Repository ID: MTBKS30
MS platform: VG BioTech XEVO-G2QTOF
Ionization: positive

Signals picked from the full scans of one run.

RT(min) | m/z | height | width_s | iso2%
4.84 | 147.929 | 2.0e2 | 1 | -
4.84 | 191.141 | 2.8e2 | 4 | -
4.84 | 130.968 | 2.1e2 | 5 | -
4.85 | 604.349 | 1.6e2 | 2 | -
4.86 | 158.001 | 1.6e2 | 4 | -
4.86 | 405.270 | 2.0e2 | 3 | -
4.86 | 424.295 | 1.6e2 | 3 | -
4.86 | 169.122 | 1.2e2 | 5 | -
4.87 | 119.085 | 3.9e2 | 3 | -
4.87 | 455.268 | 2.2e2 | 3 | -
4.87 | 537.247 | 1.7e2 | 4 | -
4.88 | 504.283 | 4.3e2 | 4 | -
4.88 | 109.101 | 1.8e2 | 3 | -
4.88 | 213.143 | 1.7e2 | 3 | -
4.88 | 537.234 | 1.6e2 | 4 | -
4.88 | 509.165 | 1.3e2 | 4 | -
4.88 | 792.348 | 1.9e2 | 2 | -
4.88 | 194.166 | 1.5e2 | 3 | -
4.88 | 609.288 | 1.2e2 | 4 | -
4.89 | 186.953 | 2.1e2 | 6 | -
4.89 | 811.323 | 1.4e2 | 2 | -
4.89 | 111.983 | 1.2e2 | 6 | -
4.90 | 119.088 | 1.4e2 | 2 | -
4.90 | 505.201 | 3.8e2 | 4 | -
4.90 | 567.228 | 2.0e2 | 4 | -
4.90 | 583.215 | 1.6e2 | 3 | -
4.90 | 423.201 | 1.5e2 | 2 | -
4.91 | 484.280 | 2.9e2 | 4 | -
4.91 | 212.168 | 2.0e2 | 1 | -
4.91 | 153.128 | 1.8e2 | 5 | -
4.91 | 498.183 | 1.4e2 | 5 | -
4.91 | 141.958 | 1.3e2 | 2 | -
4.91 | 484.262 | 2.1e2 | 3 | -
4.91 | 424.289 | 1.6e2 | 3 | -
4.91 | 173.155 | 1.6e2 | 5 | -
4.92 | 460.231 | 2.6e2 | 1 | -
4.92 | 157.157 | 2.2e2 | 1 | -
4.92 | 535.239 | 2.2e2 | 2 | -
4.92 | 147.929 | 1.6e2 | 1 | -
4.92 | 549.213 | 1.6e2 | 3 | -
4.92 | 778.371 | 1.6e2 | 2 | -
4.92 | 425.160 | 1.5e2 | 2 | -
4.92 | 505.187 | 1.4e2 | 3 | -
4.92 | 149.929 | 1.3e2 | 8 | -
4.92 | 428.203 | 1.3e2 | 3 | -
4.92 | 469.257 | 2.6e2 | 2 | -
4.92 | 603.351 | 2.5e2 | 5 | -
4.92 | 566.218 | 1.4e2 | 2 | -
4.92 | 197.119 | 1.3e2 | 2 | -
4.93 | 567.236 | 2.6e2 | 1 | -
4.93 | 677.332 | 2.0e2 | 3 | -
4.93 | 309.213 | 2.0e2 | 1 | -
4.93 | 125.094 | 1.6e2 | 6 | -
4.93 | 328.232 | 1.6e2 | 2 | -
4.93 | 130.967 | 3.7e2 | 1 | -
4.93 | 163.037 | 3.5e2 | 5 | -
4.93 | 99.080 | 2.0e2 | 4 | -
4.93 | 191.148 | 2.0e2 | 1 | -
4.93 | 607.151 | 1.8e2 | 1 | -
4.93 | 193.160 | 1.5e2 | 2 | -
4.93 | 345.223 | 1.3e2 | 1 | -
4.94 | 459.314 | 3.8e2 | 2 | -
4.94 | 565.227 | 1.8e2 | 5 | -
4.94 | 407.292 | 1.7e2 | 5 | -
4.94 | 184.985 | 1.2e2 | 2 | -
4.95 | 636.287 | 2.0e2 | 3 | -
4.95 | 155.104 | 1.3e2 | 8 | -
4.98 | 794.336 | 3.7e2 | 4 | -
4.98 | 792.357 | 3.2e2 | 6 | -
4.98 | 442.293 | 2.6e2 | 5 | -
4.98 | 379.161 | 2.3e2 | 4 | -
4.98 | 125.097 | 2.1e2 | 6 | -
4.98 | 813.348 | 2.0e2 | 6 | -
4.98 | 109.029 | 1.8e2 | 4 | -
4.98 | 267.175 | 1.5e2 | 6 | -
5.00 | 187.062 | 4.2e2 | 5 | -
5.00 | 553.245 | 3.4e2 | 5 | -
5.00 | 625.303 | 3.3e2 | 6 | -
5.00 | 424.289 | 3.3e2 | 6 | -
5.00 | 881.380 | 2.4e2 | 4 | -
5.00 | 145.048 | 1.8e2 | 5 | -
5.00 | 299.232 | 1.8e2 | 5 | -
5.00 | 153.125 | 1.5e2 | 5 | -
5.00 | 310.223 | 1.2e2 | 4 | -
5.02 | 626.287 | 2.4e2 | 5 | -
5.02 | 839.336 | 1.9e2 | 8 | -
5.02 | 409.135 | 1.4e2 | 3 | -
5.02 | 169.048 | 1.4e2 | 2 | -
5.02 | 199.989 | 1.3e2 | 7 | -
5.02 | 139.114 | 1.2e2 | 6 | -
5.03 | 127.037 | 2.2e2 | 6 | -
5.03 | 391.126 | 1.6e2 | 2 | -
5.03 | 328.240 | 1.3e2 | 9 | -
5.03 | 568.238 | 1.6e2 | 5 | -
5.04 | 128.951 | 2.0e2 | 7 | -
5.04 | 1029.466 | 1.4e2 | 3 | -
5.04 | 123.080 | 2.1e2 | 2 | -
5.05 | 608.265 | 1.7e2 | 8 | -
5.05 | 169.122 | 1.3e2 | 6 | -
5.05 | 130.965 | 3.7e2 | 2 | -
5.05 | 592.299 | 3.1e2 | 4 | -
5.05 | 737.326 | 2.9e2 | 1 | -
5.05 | 569.241 | 2.6e2 | 5 | -
5.05 | 665.410 | 2.2e2 | 1 | -
5.05 | 590.275 | 2.1e2 | 4 | -
5.05 | 645.376 | 1.8e2 | 3 | -
5.05 | 607.147 | 1.8e2 | 8 | -
5.05 | 663.376 | 1.3e2 | 7 | -
5.05 | 182.985 | 1.3e2 | 2 | -
5.06 | 483.306 | 1.5e2 | 2 | -
5.06 | 435.255 | 3.3e2 | 2 | -
5.06 | 583.222 | 3.2e2 | 2 | -
5.06 | 553.235 | 2.3e2 | 1 | -
5.06 | 391.117 | 1.9e2 | 1 | -
5.06 | 158.000 | 1.9e2 | 3 | -
5.06 | 455.265 | 1.5e2 | 1 | -
5.06 | 457.295 | 1.3e2 | 8 | -
5.06 | 665.314 | 3.6e2 | 3 | -
5.06 | 552.242 | 2.6e2 | 2 | -
5.06 | 177.055 | 1.7e2 | 2 | -
5.06 | 163.042 | 1.7e2 | 2 | -
5.06 | 428.212 | 1.3e2 | 2 | -
5.06 | 739.331 | 1.2e2 | 1 | -
5.07 | 186.956 | 2.3e2 | 2 | -
5.07 | 796.364 | 1.9e2 | 2 | -
5.07 | 753.316 | 3.5e2 | 1 | -
5.07 | 453.243 | 1.9e2 | 2 | -
5.07 | 417.240 | 1.9e2 | 2 | -
5.07 | 435.248 | 2.1e2 | 1 | -
5.07 | 509.194 | 1.9e2 | 2 | -
5.08 | 739.354 | 4.1e2 | 3 | -
5.08 | 453.263 | 2.6e2 | 3 | -
5.08 | 549.210 | 2.5e2 | 2 | -
5.08 | 795.372 | 2.1e2 | 8 | -
5.08 | 451.245 | 1.2e2 | 2 | -
5.08 | 569.248 | 2.4e2 | 1 | -
5.09 | 737.342 | 1.6e2 | 3 | -
5.09 | 469.257 | 2.0e2 | 4 | -
5.09 | 739.316 | 1.6e2 | 2 | -
5.09 | 405.279 | 1.4e2 | 6 | -
5.09 | 795.336 | 1.3e2 | 2 | -
5.10 | 423.306 | 1.2e2 | 4 | -
5.10 | 607.155 | 2.6e2 | 3 | -
5.10 | 753.326 | 1.8e2 | 1 | -
5.10 | 155.105 | 1.6e2 | 4 | -
5.10 | 171.994 | 1.3e2 | 2 | -
5.10 | 130.966 | 2.8e2 | 1 | -
5.10 | 607.139 | 2.5e2 | 3 | -
5.10 | 568.220 | 1.2e2 | 2 | -
5.11 | 163.041 | 2.5e2 | 1 | -
5.11 | 225.146 | 1.7e2 | 4 | -
5.11 | 441.293 | 1.7e2 | 3 | -
5.11 | 810.334 | 1.3e2 | 4 | -
5.11 | 254.143 | 1.3e2 | 3 | -
5.12 | 237.130 | 2.1e2 | 2 | -
5.12 | 423.275 | 1.9e2 | 3 | -
5.12 | 812.366 | 1.4e2 | 3 | -
5.12 | 111.522 | 1.3e2 | 2 | -
5.12 | 156.989 | 1.2e2 | 4 | -
5.14 | 195.137 | 2.1e2 | 2 | -
5.14 | 89.504 | 2.0e2 | 2 | -
5.14 | 90.505 | 1.2e2 | 6 | -
5.14 | 153.125 | 2.4e2 | 2 | -
5.14 | 527.193 | 1.7e2 | 3 | -
5.14 | 169.089 | 2.8e2 | 3 | -
5.14 | 439.284 | 2.3e2 | 2 | -
5.14 | 171.991 | 2.1e2 | 2 | -
5.14 | 267.176 | 1.8e2 | 2 | -
5.15 | 158.002 | 1.9e2 | 4 | -
5.15 | 442.298 | 1.2e2 | 1 | -
5.15 | 441.301 | 2.7e2 | 3 | -
5.15 | 139.989 | 1.9e2 | 3 | -
5.15 | 457.297 | 1.7e2 | 2 | -
5.15 | 443.277 | 1.5e2 | 2 | -
5.16 | 314.136 | 2.4e2 | 1 | -
5.16 | 254.153 | 1.9e2 | 3 | -
5.16 | 182.983 | 1.6e2 | 1 | -
5.16 | 423.290 | 3.6e2 | 2 | -
5.16 | 211.171 | 1.4e2 | 2 | -
5.16 | 169.084 | 3.9e2 | 2 | -
5.16 | 551.227 | 2.7e2 | 3 | -
5.16 | 583.224 | 1.4e2 | 3 | -
5.16 | 527.185 | 1.4e2 | 2 | -
5.17 | 112.017 | 4.0e2 | 5 | -
5.17 | 130.963 | 3.0e2 | 2 | -
5.17 | 169.977 | 3.0e2 | 8 | -
5.17 | 110.019 | 4.2e2 | 3 | -
5.17 | 453.269 | 1.8e2 | 6 | -
5.17 | 155.106 | 1.5e2 | 2 | -
5.17 | 99.080 | 1.4e2 | 2 | -
5.17 | 366.141 | 1.4e2 | 1 | -
5.17 | 765.346 | 1.3e2 | 1 | -
5.17 | 163.038 | 2.0e2 | 11 | -
5.17 | 188.959 | 1.6e2 | 1 | -
5.17 | 225.146 | 1.6e2 | 2 | -
5.18 | 365.151 | 3.2e2 | 2 | -
5.18 | 607.161 | 1.9e2 | 1 | -
5.18 | 677.272 | 1.6e2 | 1 | -
5.18 | 130.007 | 1.6e2 | 2 | -
5.18 | 567.238 | 1.2e2 | 1 | -
5.18 | 443.283 | 2.1e2 | 2 | -
5.18 | 211.128 | 1.4e2 | 1 | -
5.18 | 365.134 | 3.8e2 | 2 | -
5.18 | 314.142 | 3.2e2 | 2 | -
5.18 | 453.261 | 2.7e2 | 1 | -
5.18 | 195.993 | 1.7e2 | 4 | -
5.19 | 149.931 | 1.6e2 | 2 | -
5.19 | 527.199 | 1.4e2 | 1 | -
5.19 | 171.991 | 1.3e2 | 3 | -
5.19 | 130.967 | 3.6e2 | 7 | -
5.19 | 169.088 | 3.2e2 | 1 | -
5.19 | 569.239 | 2.3e2 | 3 | -
5.19 | 573.275 | 2.0e2 | 2 | -
5.19 | 267.170 | 1.8e2 | 1 | -
5.19 | 455.274 | 1.5e2 | 3 | -
5.19 | 617.262 | 1.2e2 | 1 | -
5.19 | 491.167 | 2.4e2 | 1 | -
5.19 | 510.194 | 1.5e2 | 1 | -
5.19 | 188.957 | 1.4e2 | 4 | -
5.19 | 481.193 | 1.4e2 | 1 | -
5.19 | 186.954 | 2.9e2 | 2 | -
5.19 | 753.321 | 1.3e2 | 1 | -
5.19 | 589.145 | 1.3e2 | 1 | -
5.20 | 128.950 | 2.7e2 | 1 | -
5.20 | 199.988 | 1.4e2 | 2 | -
5.20 | 467.237 | 1.3e2 | 1 | -
5.20 | 536.234 | 1.2e2 | 2 | -
5.21 | 442.267 | 2.1e2 | 5 | -
5.21 | 171.995 | 1.4e2 | 5 | -
5.21 | 550.213 | 1.3e2 | 2 | -
5.21 | 127.040 | 1.2e2 | 3 | -
5.21 | 171.147 | 1.2e2 | 7 | -
5.24 | 463.196 | 3.8e2 | 3 | -
5.24 | 373.164 | 1.5e2 | 5 | -
5.24 | 265.150 | 1.3e2 | 5 | -
5.25 | 424.186 | 3.8e2 | 4 | -
5.25 | 522.312 | 2.1e2 | 4 | -
5.25 | 586.230 | 1.4e2 | 10 | -
5.25 | 607.138 | 1.3e2 | 3 | -
5.26 | 777.332 | 3.0e2 | 7 | -
5.26 | 777.363 | 2.6e2 | 6 | -
5.26 | 469.266 | 2.1e2 | 7 | -
5.26 | 153.125 | 1.3e2 | 9 | -
5.26 | 139.987 | 1.3e2 | 10 | -
5.28 | 348.666 | 3.2e2 | 6 | -
5.28 | 778.340 | 3.2e2 | 5 | -
5.28 | 308.088 | 2.0e2 | 8 | -
5.32 | 147.931 | 1.9e2 | 11 | -
5.32 | 158.001 | 1.4e2 | 13 | -
5.33 | 549.218 | 3.9e2 | 6 | -
5.33 | 265.161 | 2.4e2 | 9 | -
5.33 | 550.223 | 2.4e2 | 8 | -
5.33 | 154.990 | 1.2e2 | 16 | -
5.33 | 452.255 | 1.2e2 | 9 | -
5.34 | 449.226 | 1.2e2 | 7 | -
5.35 | 547.203 | 3.7e2 | 5 | -
5.35 | 397.133 | 3.3e2 | 3 | -
5.35 | 485.248 | 3.0e2 | 3 | -
5.35 | 433.236 | 1.8e2 | 8 | -
5.35 | 365.141 | 1.6e2 | 8 | -
5.36 | 572.262 | 4.0e2 | 8 | -
5.36 | 720.322 | 3.9e2 | 5 | -
5.36 | 1201.452 | 2.5e2 | 2 | -
5.36 | 151.076 | 1.7e2 | 8 | -
5.36 | 342.661 | 1.5e2 | 5 | -
5.37 | 553.244 | 2.5e2 | 4 | -
5.37 | 489.286 | 2.2e2 | 4 | -
5.37 | 639.201 | 1.9e2 | 3 | -
5.37 | 421.266 | 1.8e2 | 6 | -
5.37 | 281.151 | 1.5e2 | 3 | -
5.38 | 549.204 | 3.2e2 | 8 | -
5.39 | 740.351 | 3.8e2 | 6 | -
5.39 | 443.287 | 3.5e2 | 6 | -
5.39 | 123.083 | 3.4e2 | 5 | -
5.39 | 342.227 | 2.0e2 | 7 | -
5.39 | 351.163 | 1.8e2 | 2 | -
5.39 | 320.155 | 1.4e2 | 5 | -
5.40 | 590.283 | 4.2e2 | 5 | -
5.40 | 163.059 | 1.9e2 | 5 | -
5.40 | 576.294 | 1.8e2 | 10 | -
5.40 | 293.198 | 1.5e2 | 7 | -
5.41 | 576.307 | 3.4e2 | 8 | -
5.41 | 187.100 | 3.3e2 | 4 | -
5.41 | 812.440 | 1.7e2 | 4 | -
5.41 | 255.211 | 1.6e2 | 5 | -
5.41 | 365.133 | 1.2e2 | 5 | -
5.44 | 422.201 | 3.4e2 | 6 | -
5.44 | 255.215 | 2.0e2 | 4 | -
5.44 | 109.027 | 1.8e2 | 4 | -
5.44 | 805.315 | 1.8e2 | 6 | -
5.45 | 295.106 | 3.7e2 | 6 | -
5.45 | 259.084 | 2.5e2 | 5 | -
5.45 | 796.348 | 2.2e2 | 4 | -
5.45 | 145.050 | 2.1e2 | 7 | -
5.45 | 501.325 | 2.0e2 | 6 | -
5.45 | 163.042 | 1.6e2 | 7 | -
5.45 | 153.130 | 1.3e2 | 5 | -
5.46 | 796.384 | 4.1e2 | 2 | -
5.46 | 797.359 | 3.4e2 | 3 | -
5.46 | 488.188 | 2.2e2 | 3 | -
5.46 | 608.277 | 1.6e2 | 3 | -
5.47 | 358.216 | 1.6e2 | 4 | -
5.47 | 807.333 | 1.3e2 | 4 | -
5.48 | 569.246 | 3.8e2 | 2 | -
5.49 | 143.066 | 2.4e2 | 10 | -
5.49 | 285.187 | 2.2e2 | 8 | -
5.49 | 425.263 | 1.4e2 | 3 | -
5.49 | 241.185 | 1.3e2 | 2 | -
5.49 | 443.319 | 1.2e2 | 9 | -
5.50 | 467.258 | 3.8e2 | 12 | -
5.50 | 551.211 | 3.4e2 | 5 | -
5.50 | 409.172 | 3.2e2 | 4 | -
5.50 | 560.299 | 2.6e2 | 3 | -
5.50 | 417.239 | 1.3e2 | 3 | -
5.52 | 567.237 | 2.0e2 | 10 | -
5.52 | 486.281 | 1.5e2 | 8 | -
5.53 | 151.074 | 3.5e2 | 7 | -
5.53 | 1071.502 | 1.8e2 | 9 | -
5.58 | 529.188 | 3.5e2 | 5 | -
5.58 | 107.084 | 3.2e2 | 6 | -
5.58 | 431.230 | 3.1e2 | 7 | -
5.58 | 619.266 | 2.0e2 | 7 | -
5.58 | 646.285 | 1.6e2 | 8 | -
5.60 | 397.135 | 4.1e2 | 8 | -
5.60 | 299.162 | 2.5e2 | 9 | -
5.60 | 450.231 | 1.4e2 | 9 | -
5.60 | 628.276 | 1.3e2 | 6 | -
5.60 | 639.155 | 1.2e2 | 6 | -
5.63 | 187.060 | 2.3e2 | 5 | -
5.64 | 453.258 | 2.4e2 | 5 | -
5.64 | 435.259 | 2.1e2 | 5 | -
5.64 | 613.243 | 1.4e2 | 4 | -
5.65 | 441.292 | 4.1e2 | 2 | -
5.65 | 127.038 | 2.2e2 | 4 | -
5.65 | 163.042 | 1.2e2 | 3 | -
5.66 | 188.199 | 3.9e2 | 4 | -
5.66 | 423.281 | 3.8e2 | 6 | -
5.66 | 594.228 | 3.1e2 | 7 | -
5.66 | 407.296 | 2.8e2 | 6 | -
5.67 | 576.296 | 3.3e2 | 3 | -
5.67 | 406.201 | 2.3e2 | 5 | -
5.67 | 205.072 | 2.1e2 | 5 | -
5.67 | 435.242 | 1.7e2 | 5 | -
5.67 | 533.220 | 4.1e2 | 3 | -
5.67 | 425.298 | 3.7e2 | 4 | -
5.67 | 467.237 | 2.2e2 | 5 | -
5.67 | 595.297 | 1.9e2 | 3 | -
5.67 | 186.956 | 1.5e2 | 7 | -
5.67 | 391.114 | 1.4e2 | 3 | -
5.68 | 425.302 | 3.0e2 | 5 | -
5.68 | 110.020 | 2.2e2 | 11 | -
5.68 | 439.278 | 1.5e2 | 3 | -
5.68 | 147.932 | 1.3e2 | 3 | -
5.70 | 535.234 | 4.1e2 | 9 | -
5.70 | 546.303 | 3.7e2 | 3 | -
5.70 | 112.017 | 3.5e2 | 10 | -
5.70 | 541.218 | 3.4e2 | 3 | -
5.70 | 153.128 | 2.3e2 | 7 | -
5.70 | 443.305 | 1.5e2 | 4 | -
5.71 | 1088.518 | 3.2e2 | 3 | -
5.71 | 365.144 | 2.8e2 | 4 | -
5.72 | 603.308 | 2.5e2 | 4 | -
5.72 | 281.142 | 2.0e2 | 5 | -
5.72 | 767.376 | 1.5e2 | 3 | -
5.72 | 90.505 | 1.3e2 | 7 | -
5.73 | 163.037 | 1.8e2 | 8 | -
5.73 | 551.291 | 1.3e2 | 4 | -
5.74 | 451.258 | 3.9e2 | 3 | -
5.74 | 170.081 | 3.7e2 | 3 | -
5.74 | 549.231 | 3.2e2 | 3 | -
5.74 | 1089.481 | 2.4e2 | 2 | -
5.74 | 139.114 | 1.9e2 | 5 | -
5.74 | 1170.495 | 1.4e2 | 3 | -
5.74 | 139.986 | 1.3e2 | 14 | -
5.75 | 568.243 | 3.4e2 | 3 | -
5.75 | 405.266 | 1.8e2 | 3 | -
5.75 | 1072.473 | 1.4e2 | 3 | -
5.75 | 558.287 | 2.3e2 | 2 | -
5.75 | 381.132 | 2.1e2 | 3 | -
5.75 | 169.979 | 1.7e2 | 6 | -
5.76 | 602.249 | 1.7e2 | 6 | -
5.77 | 184.980 | 1.2e2 | 5 | -
5.77 | 590.282 | 2.5e2 | 2 | -
5.78 | 365.136 | 1.5e2 | 5 | -
5.81 | 171.099 | 3.2e2 | 13 | -
5.81 | 1098.438 | 2.1e2 | 8 | -
5.85 | 1173.442 | 3.3e2 | 7 | -
5.85 | 955.529 | 3.1e2 | 9 | -
5.85 | 107.085 | 2.9e2 | 11 | -
5.85 | 513.188 | 2.6e2 | 7 | -
5.85 | 605.187 | 2.4e2 | 8 | -
5.85 | 302.183 | 2.2e2 | 7 | -
5.85 | 1160.476 | 2.2e2 | 8 | -
5.85 | 603.256 | 1.9e2 | 7 | -
5.85 | 1452.566 | 1.7e2 | 9 | -
5.85 | 1412.579 | 1.4e2 | 7 | -
5.88 | 1037.470 | 4.1e2 | 7 | -
5.88 | 151.075 | 3.1e2 | 9 | -
5.88 | 532.329 | 3.1e2 | 7 | -
5.88 | 1136.444 | 2.5e2 | 7 | -
